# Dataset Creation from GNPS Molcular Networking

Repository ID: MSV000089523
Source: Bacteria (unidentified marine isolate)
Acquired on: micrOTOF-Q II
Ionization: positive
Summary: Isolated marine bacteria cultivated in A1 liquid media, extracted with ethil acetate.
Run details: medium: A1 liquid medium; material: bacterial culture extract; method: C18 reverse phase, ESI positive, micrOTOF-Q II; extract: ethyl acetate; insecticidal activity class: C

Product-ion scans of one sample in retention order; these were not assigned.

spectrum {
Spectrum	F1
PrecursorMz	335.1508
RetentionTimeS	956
"M/Z","INTENSITY"
"91.049","176"
"93.063","144"
"97.032","157"
"104.066","186"
"105.069","423"
"107.071","545"
"109.095","147"
"117.057","218"
"119.065","474"
"128.049","170"
"131.063","494"
"145.073","157"
"146.082","519"
"147.088","167"
"162.087","234"
"171.079","961"
"199.076","224"
"243.080","147"
"244.094","945"
"245.078","154"
"245.146","144"
"259.078","311"
"269.084","154"
"271.132","173"
"287.083","429"
"288.086","375"
"295.998","163"
"299.223","179"
"301.183","144"
"305.095","407"
"306.086","301"
"308.251","144"
"314.206","147"
"316.166","186"
"333.079","1000"
"333.251","215"
}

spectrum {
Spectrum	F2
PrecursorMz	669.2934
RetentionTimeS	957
"M/Z","INTENSITY"
"107.081","49"
"109.021","36"
"243.082","56"
"244.093","209"
"245.109","46"
"279.075","47"
"285.166","33"
"291.124","33"
"293.182","47"
"297.103","32"
"312.152","32"
"314.105","40"
"315.163","45"
"316.151","47"
"320.146","42"
"333.193","35"
"335.148","1000"
"336.154","221"
"337.156","54"
"349.169","36"
"372.151","53"
"375.211","78"
"390.273","47"
"396.142","54"
"397.169","58"
"402.170","35"
"412.237","33"
"413.167","35"
"483.299","36"
"491.200","39"
"569.275","36"
"608.367","51"
"614.376","36"
"651.264","45"
"654.361","38"
"667.354","97"
}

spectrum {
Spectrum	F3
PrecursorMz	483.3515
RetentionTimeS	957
"M/Z","INTENSITY"
"91.054","225"
"110.060","267"
"116.021","225"
"119.040","262"
"123.075","236"
"130.075","293"
"130.156","241"
"137.064","246"
"158.055","251"
"258.082","330"
"266.077","403"
"268.087","267"
"280.132","361"
"293.221","225"
"305.090","257"
"313.109","351"
"320.218","251"
"339.193","513"
"353.246","335"
"369.145","241"
"379.146","236"
"380.327","241"
"382.174","361"
"391.148","456"
"395.205","325"
"398.200","361"
"404.190","225"
"408.149","346"
"411.985","230"
"423.210","267"
"427.223","246"
"433.098","272"
"449.205","319"
"454.213","225"
"467.220","230"
"481.291","1000"
}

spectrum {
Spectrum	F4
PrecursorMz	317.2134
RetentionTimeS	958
"M/Z","INTENSITY"
"104.057","117"
"105.071","238"
"107.082","426"
"108.042","238"
"109.096","175"
"119.080","229"
"121.058","1000"
"124.951","108"
"126.028","135"
"128.040","193"
"136.132","188"
"149.132","170"
"151.069","117"
"257.148","144"
"263.103","184"
"272.099","224"
"273.131","220"
"274.093","269"
"280.243","112"
"281.098","166"
"283.138","161"
"288.158","166"
"289.079","215"
"290.020","63"
"297.118","108"
"298.142","507"
"298.242","242"
"299.051","103"
"299.191","224"
"300.061","166"
"301.092","135"
"301.180","157"
"302.159","117"
"304.254","72"
"315.193","278"
"315.686","90"
}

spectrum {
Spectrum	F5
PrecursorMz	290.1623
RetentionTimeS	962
"M/Z","INTENSITY"
"97.073","79"
"100.975","26"
"101.064","169"
"102.046","64"
"103.062","82"
"104.048","64"
"105.040","74"
"106.083","259"
"107.078","71"
"108.100","54"
"110.076","59"
"111.069","31"
"116.055","65"
"117.061","67"
"118.064","59"
"120.073","79"
"124.070","81"
"129.041","54"
"130.072","62"
"143.071","45"
"145.072","54"
"155.080","96"
"157.118","62"
"169.106","54"
"213.088","90"
"256.088","50"
"272.256","39"
"273.108","57"
"273.187","65"
"274.017","54"
"287.691","93"
"288.003","39"
"288.282","1000"
}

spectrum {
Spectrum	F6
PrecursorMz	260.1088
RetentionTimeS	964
"M/Z","INTENSITY"
"93.064","8"
"102.044","12"
"103.052","105"
"104.054","33"
"105.070","21"
"111.109","14"
"113.073","10"
"114.032","8"
"115.053","61"
"116.061","19"
"117.060","25"
"118.053","19"
"119.045","16"
"120.086","10"
"123.056","13"
"126.030","7"
"127.053","28"
"128.053","21"
"130.062","233"
"131.069","27"
"132.041","12"
"143.070","128"
"144.075","30"
"147.081","8"
"154.057","42"
"156.059","8"
"161.952","8"
"167.126","9"
"180.864","12"
"191.068","8"
"230.102","17"
"232.109","10"
"245.108","10"
"258.075","11"
"258.277","81"
"260.106","1000"
}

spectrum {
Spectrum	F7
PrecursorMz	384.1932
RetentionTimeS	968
"M/Z","INTENSITY"
"91.050","77"
"95.053","59"
"102.078","64"
"105.061","97"
"111.080","65"
"117.091","65"
"120.041","94"
"121.064","68"
"130.072","100"
"135.082","80"
"159.098","67"
"242.086","67"
"264.106","61"
"300.073","71"
"306.171","62"
"319.209","68"
"320.965","68"
"332.207","80"
"333.206","100"
"333.663","61"
"336.114","67"
"338.124","67"
"340.130","69"
"342.182","111"
"347.212","72"
"348.270","80"
"349.188","152"
"350.261","65"
"356.129","142"
"357.182","90"
"366.198","68"
"367.196","117"
"368.087","65"
"371.127","67"
"382.193","61"
"384.197","1000"
}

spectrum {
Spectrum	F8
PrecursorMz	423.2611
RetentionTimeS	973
"M/Z","INTENSITY"
"86.078","198"
"99.044","202"
"103.046","183"
"106.071","187"
"113.068","187"
"115.052","176"
"124.081","244"
"133.078","183"
"136.058","298"
"189.185","221"
"197.095","172"
"266.087","183"
"277.214","198"
"279.127","282"
"281.106","260"
"295.210","221"
"306.108","195"
"307.162","198"
"310.206","954"
"310.300","248"
"311.219","267"
"338.205","1000"
"339.198","374"
"344.229","176"
"363.135","286"
"368.258","279"
"375.133","240"
"376.194","202"
"380.109","198"
"381.065","275"
"389.194","324"
"393.132","183"
"401.350","233"
"405.241","214"
"407.305","279"
"421.303","466"
}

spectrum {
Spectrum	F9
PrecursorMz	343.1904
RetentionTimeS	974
"M/Z","INTENSITY"
"91.049","616"
"93.066","326"
"98.981","674"
"101.099","261"
"103.054","768"
"105.061","283"
"107.050","290"
"109.106","355"
"112.085","261"
"121.051","297"
"128.059","261"
"131.077","435"
"147.103","377"
"195.094","377"
"240.231","362"
"260.120","333"
"270.143","304"
"277.185","362"
"283.187","283"
"289.145","297"
"291.185","1000"
"295.103","290"
"298.013","283"
"300.125","319"
"302.178","275"
"308.304","341"
"309.141","747"
"310.107","362"
"311.129","435"
"315.087","427"
"322.080","333"
"324.150","304"
"325.191","297"
"326.072","333"
"333.158","275"
"341.197","478"
}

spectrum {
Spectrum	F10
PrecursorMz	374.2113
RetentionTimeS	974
"M/Z","INTENSITY"
"109.097","29"
"117.055","21"
"123.088","21"
"129.068","22"
"136.063","28"
"149.086","28"
"256.102","27"
"261.191","22"
"276.108","28"
"282.077","25"
"283.146","43"
"287.088","32"
"288.100","557"
"289.096","146"
"290.123","29"
"291.120","27"
"300.092","37"
"302.128","59"
"303.119","41"
"309.111","24"
"311.152","27"
"313.215","30"
"318.119","29"
"321.223","32"
"325.144","36"
"330.147","25"
"331.099","24"
"339.165","57"
"340.181","22"
"343.290","24"
"355.195","47"
"356.270","22"
"358.194","26"
"359.208","36"
"372.201","43"
"374.210","1000"
}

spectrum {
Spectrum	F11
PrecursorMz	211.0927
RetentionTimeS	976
"M/Z","INTENSITY"
"113.037","44"
"114.044","33"
"115.053","1000"
"116.056","135"
"117.053","27"
"139.054","35"
"140.048","266"
"141.054","64"
"142.065","35"
"167.061","27"
"168.070","24"
"169.076","74"
"211.091","45"
}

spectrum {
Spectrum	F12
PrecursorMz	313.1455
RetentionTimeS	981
"M/Z","INTENSITY"
"103.054","366"
"105.066","238"
"107.087","281"
"109.056","128"
"111.020","153"
"112.007","111"
"115.079","183"
"117.070","166"
"119.093","319"
"121.068","119"
"128.111","145"
"129.069","166"
"131.065","132"
"141.057","196"
"141.122","149"
"146.057","175"
"156.096","145"
"194.090","132"
"245.074","238"
"254.154","106"
"260.182","204"
"261.074","132"
"267.108","115"
"273.116","166"
"282.057","166"
"287.135","183"
"294.100","179"
"295.135","196"
"296.138","179"
"297.189","341"
"298.148","217"
"299.069","175"
"310.036","115"
"310.129","102"
"311.115","1000"
"311.302","149"
}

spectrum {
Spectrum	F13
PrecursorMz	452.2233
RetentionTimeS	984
"M/Z","INTENSITY"
"97.031","62"
"105.065","69"
"107.059","62"
"111.045","94"
"115.045","67"
"121.064","61"
"146.053","67"
"149.093","66"
"185.064","65"
"233.808","79"
"262.134","133"
"265.166","106"
"271.095","97"
"274.090","210"
"275.103","121"
"280.141","1000"
"281.154","351"
"282.143","77"
"288.002","77"
"293.090","66"
"296.135","89"
"298.135","74"
"299.258","66"
"308.139","435"
"309.143","166"
"317.195","69"
"329.197","67"
"369.250","61"
"370.173","65"
"418.251","101"
"431.244","75"
"433.216","66"
"435.235","62"
"436.269","114"
"450.257","145"
"452.224","241"
}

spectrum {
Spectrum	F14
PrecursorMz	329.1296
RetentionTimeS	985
"M/Z","INTENSITY"
"91.054","27"
"95.082","28"
"96.036","29"
"105.058","31"
"107.043","27"
"109.099","24"
"111.096","35"
"120.082","28"
"130.057","45"
"132.070","28"
"135.088","28"
"137.067","46"
"139.003","25"
"151.127","25"
"243.084","24"
"257.100","28"
"267.164","49"
"268.091","234"
"269.102","176"
"270.117","90"
"277.206","31"
"282.091","25"
"284.981","33"
"285.112","53"
"287.114","30"
"294.079","27"
"295.090","28"
"297.095","80"
"298.096","47"
"302.118","32"
"306.170","27"
"310.166","29"
"313.134","24"
"327.176","56"
"327.304","27"
"329.127","1000"
}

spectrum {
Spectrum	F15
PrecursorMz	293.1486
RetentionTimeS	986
"M/Z","INTENSITY"
"91.046","259"
"93.066","282"
"96.044","112"
"103.047","871"
"104.020","171"
"105.067","382"
"107.107","206"
"113.014","106"
"117.063","271"
"118.064","141"
"120.078","688"
"123.016","118"
"141.040","159"
"153.075","171"
"155.073","124"
"168.065","194"
"248.048","318"
"249.053","177"
"257.147","259"
"263.107","188"
"263.226","188"
"267.058","1000"
"267.203","76"
"267.710","124"
"275.197","265"
"277.053","353"
"277.138","288"
"279.943","94"
"282.112","129"
"284.945","118"
"291.057","177"
"291.264","265"
}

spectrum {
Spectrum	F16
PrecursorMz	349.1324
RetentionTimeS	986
"M/Z","INTENSITY"
"78.928","80"
"91.050","852"
"92.051","122"
"105.061","144"
"107.072","72"
"109.051","44"
"117.064","108"
"121.018","56"
"134.075","63"
"135.093","70"
"145.061","64"
"243.090","67"
"264.078","50"
"271.115","81"
"271.197","47"
"277.197","78"
"284.087","45"
"285.077","69"
"286.204","77"
"288.173","75"
"292.147","59"
"300.159","56"
"301.212","52"
"306.124","1000"
"307.127","308"
"314.157","53"
"315.075","56"
"318.222","75"
"330.168","108"
"331.136","47"
"331.263","166"
"333.128","135"
"334.063","72"
"334.999","80"
"347.183","136"
"347.313","66"
}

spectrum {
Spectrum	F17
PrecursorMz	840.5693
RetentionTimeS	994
"M/Z","INTENSITY"
"111.080","34"
"272.110","33"
"275.128","41"
"330.124","43"
"337.256","42"
"342.145","38"
"353.312","57"
"373.104","40"
"375.268","40"
"377.093","35"
"384.382","53"
"399.240","32"
"420.115","40"
"422.200","38"
"425.244","47"
"426.320","46"
"430.093","32"
"431.276","495"
"432.276","1000"
"433.032","32"
"433.277","509"
"433.448","35"
"434.102","44"
"434.281","104"
"435.242","135"
"436.132","37"
"437.237","47"
"438.173","35"
"442.335","46"
"449.179","34"
"460.238","44"
"491.254","45"
"502.144","33"
"510.175","33"
"644.252","39"
"840.569","140"
}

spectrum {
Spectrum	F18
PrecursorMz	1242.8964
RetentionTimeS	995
"M/Z","INTENSITY"
"337.242","27"
"355.262","422"
"356.264","156"
"373.274","972"
"374.277","253"
"375.274","37"
"391.281","135"
"392.285","36"
"424.304","22"
"426.321","694"
"427.322","197"
"428.329","37"
"431.275","110"
"799.569","42"
"800.573","33"
"817.579","303"
"818.585","121"
"819.575","31"
"820.572","22"
"834.606","1000"
"835.610","553"
"836.607","133"
"839.557","43"
"840.560","31"
}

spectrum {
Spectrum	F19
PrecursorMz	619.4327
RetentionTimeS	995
"M/Z","INTENSITY"
"114.089","179"
"138.125","126"
"153.075","119"
"183.120","122"
"278.140","104"
"301.106","155"
"309.195","210"
"312.336","106"
"316.115","161"
"323.122","119"
"323.248","106"
"331.163","119"
"347.654","102"
"355.264","1000"
"356.261","221"
"373.258","343"
"379.176","144"
"405.064","102"
"425.230","113"
"431.293","139"
"432.109","108"
"465.253","119"
"467.278","111"
"475.230","102"
"505.518","108"
"507.182","106"
"508.518","106"
"523.403","168"
"540.443","130"
"551.319","115"
"588.887","102"
"595.280","128"
"600.331","111"
"602.327","188"
"603.361","159"
"617.336","208"
}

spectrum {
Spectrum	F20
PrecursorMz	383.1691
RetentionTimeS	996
"M/Z","INTENSITY"
"115.049","212"
"124.044","243"
"240.177","206"
"252.083","307"
"265.045","281"
"266.093","534"
"267.091","296"
"273.183","392"
"278.061","233"
"285.188","270"
"287.222","265"
"296.124","206"
"304.126","339"
"311.200","339"
"312.199","270"
"313.254","196"
"322.142","201"
"329.105","259"
"329.203","275"
"329.278","196"
"330.205","281"
"330.297","217"
"335.196","196"
"345.283","233"
"346.225","233"
"347.212","1000"
"348.209","354"
"349.168","206"
"352.147","228"
"358.209","201"
"364.111","217"
"364.243","233"
"365.151","222"
"366.204","254"
"368.228","254"
"381.186","392"
}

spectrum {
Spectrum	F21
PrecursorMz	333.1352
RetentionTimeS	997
"M/Z","INTENSITY"
"105.067","14"
"107.076","8"
"109.094","6"
"115.055","30"
"116.050","25"
"117.050","11"
"118.051","10"
"120.049","9"
"130.064","35"
"131.067","12"
"140.041","11"
"142.059","10"
"143.070","9"
"157.074","7"
"158.064","7"
"184.086","19"
"185.081","10"
"255.090","251"
"256.088","35"
"257.086","8"
"262.120","10"
"273.098","282"
"274.097","61"
"289.118","6"
"290.122","8"
"296.112","32"
"297.117","6"
"317.093","7"
"331.224","10"
"333.134","1000"
}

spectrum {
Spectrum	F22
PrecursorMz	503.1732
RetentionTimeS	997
"M/Z","INTENSITY"
"98.053","77"
"108.035","73"
"145.014","80"
"156.071","126"
"175.139","73"
"265.150","73"
"269.099","93"
"271.161","83"
"272.075","97"
"277.177","77"
"296.126","81"
"299.122","171"
"330.117","115"
"350.179","121"
"353.116","80"
"358.110","113"
"359.233","116"
"366.129","77"
"370.140","73"
"371.123","312"
"372.127","116"
"373.162","121"
"373.333","85"
"375.269","89"
"385.327","80"
"388.060","96"
"415.145","91"
"422.363","89"
"456.279","136"
"484.167","113"
"484.307","128"
"485.323","88"
"486.262","105"
"500.280","86"
"501.313","332"
"503.172","1000"
}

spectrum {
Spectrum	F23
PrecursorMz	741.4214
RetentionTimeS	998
"M/Z","INTENSITY"
"117.096","25"
"255.091","86"
"273.098","171"
"274.100","43"
"289.107","21"
"333.133","1000"
"334.138","237"
"335.137","35"
"355.262","34"
"367.238","27"
"373.279","28"
"379.186","29"
"399.249","21"
"407.193","21"
"421.302","22"
"426.333","37"
"427.329","23"
"739.444","45"
}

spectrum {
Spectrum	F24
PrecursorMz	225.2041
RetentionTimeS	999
"M/Z","INTENSITY"
"89.055","131"
"93.069","148"
"96.052","82"
"98.066","122"
"100.002","21"
"100.109","1000"
"101.116","120"
"103.051","73"
"109.097","85"
"115.061","87"
"119.044","68"
"123.057","49"
"133.085","77"
"137.070","89"
"137.863","28"
"143.130","87"
"164.098","75"
"203.979","77"
}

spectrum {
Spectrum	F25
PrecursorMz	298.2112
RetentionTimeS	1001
"M/Z","INTENSITY"
"91.046","141"
"96.036","124"
"98.065","138"
"100.070","200"
"103.048","114"
"105.034","396"
"106.072","135"
"107.041","110"
"111.064","93"
"116.050","97"
"123.047","183"
"123.120","103"
"128.062","152"
"129.062","183"
"130.065","135"
"132.070","138"
"134.059","166"
"156.133","72"
"163.084","190"
"179.077","128"
"252.040","124"
"255.059","107"
"263.140","286"
"266.257","55"
"268.082","131"
"271.119","59"
"276.046","131"
"279.035","93"
"279.225","65"
"279.699","72"
"280.043","83"
"280.209","124"
"285.108","128"
"296.049","1000"
"296.295","62"
}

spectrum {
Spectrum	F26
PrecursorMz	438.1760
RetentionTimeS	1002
"M/Z","INTENSITY"
"91.052","384"
"92.064","308"
"107.046","283"
"113.041","365"
"131.046","270"
"132.039","270"
"144.046","289"
"252.096","472"
"263.036","283"
"274.089","522"
"275.236","277"
"277.154","409"
"285.107","277"
"288.166","277"
"290.085","440"
"292.200","484"
"294.113","510"
"306.207","340"
"307.112","333"
"308.178","333"
"316.136","283"
"320.139","409"
"327.228","333"
"329.158","321"
"355.261","346"
"380.176","283"
"388.241","384"
"392.191","352"
"400.290","270"
"419.236","346"
"420.292","302"
"421.266","585"
"422.255","352"
"423.272","378"
"434.329","277"
"436.241","1000"
}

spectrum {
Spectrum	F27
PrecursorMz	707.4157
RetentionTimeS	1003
"M/Z","INTENSITY"
"271.158","8"
"296.136","9"
"300.115","8"
"318.182","9"
"333.190","10"
"337.213","8"
"350.169","8"
"359.184","10"
"365.245","9"
"367.246","11"
"377.268","21"
"378.270","82"
"379.277","27"
"380.302","9"
"392.295","129"
"393.292","21"
"394.304","11"
"427.116","8"
"435.181","8"
"438.303","13"
"439.270","10"
"443.236","8"
"448.144","9"
"498.313","10"
"513.344","45"
"514.344","11"
"515.096","10"
"540.337","8"
"555.346","13"
"671.316","12"
"679.387","8"
"689.341","10"
"692.192","11"
"692.379","17"
"705.426","17"
"707.414","1000"
}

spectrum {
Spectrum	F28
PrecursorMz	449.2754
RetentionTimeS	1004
"M/Z","INTENSITY"
"109.062","84"
"117.060","103"
"129.091","84"
"140.048","73"
"153.030","73"
"154.075","74"
"256.244","69"
"261.088","82"
"268.190","127"
"269.167","76"
"270.158","86"
"271.173","89"
"272.081","84"
"275.040","74"
"277.141","94"
"292.189","68"
"302.137","106"
"307.161","66"
"314.153","69"
"315.148","135"
"334.122","71"
"350.123","82"
"357.041","73"
"367.209","102"
"373.283","76"
"378.130","87"
"385.156","74"
"403.295","86"
"405.257","145"
"413.183","76"
"415.182","132"
"428.197","86"
"431.258","350"
"433.275","100"
"447.237","223"
"449.270","1000"
}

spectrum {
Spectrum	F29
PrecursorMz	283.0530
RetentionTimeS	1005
"M/Z","INTENSITY"
"93.065","507"
"95.088","415"
"99.054","377"
"103.057","520"
"104.051","1000"
"105.062","636"
"106.068","584"
"109.114","454"
"117.070","727"
"120.072","221"
"127.052","584"
"128.045","273"
"130.060","623"
"131.070","675"
"145.124","493"
"147.059","520"
"155.062","532"
"163.139","584"
"171.056","636"
"229.867","442"
"247.161","454"
"252.105","480"
"263.194","571"
"265.038","779"
"265.308","221"
"265.825","208"
"266.032","454"
"267.142","428"
"270.058","584"
"276.997","169"
"281.173","571"
}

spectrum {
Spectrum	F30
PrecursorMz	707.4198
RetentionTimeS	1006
"M/Z","INTENSITY"
"98.095","13"
"123.078","9"
"250.179","9"
"265.057","6"
"333.203","9"
"337.176","6"
"348.198","9"
"373.158","10"
"375.143","11"
"378.277","71"
"379.278","16"
"382.135","7"
"390.145","9"
"390.269","7"
"392.295","161"
"393.296","57"
"411.122","7"
"420.286","6"
"421.269","6"
"425.197","9"
"437.262","8"
"438.307","43"
"498.326","11"
"513.335","66"
"514.352","19"
"525.632","7"
"555.368","18"
"593.334","7"
"679.425","6"
"690.219","8"
"690.418","7"
"691.159","8"
"692.385","17"
"693.397","15"
"705.380","16"
"707.414","1000"
}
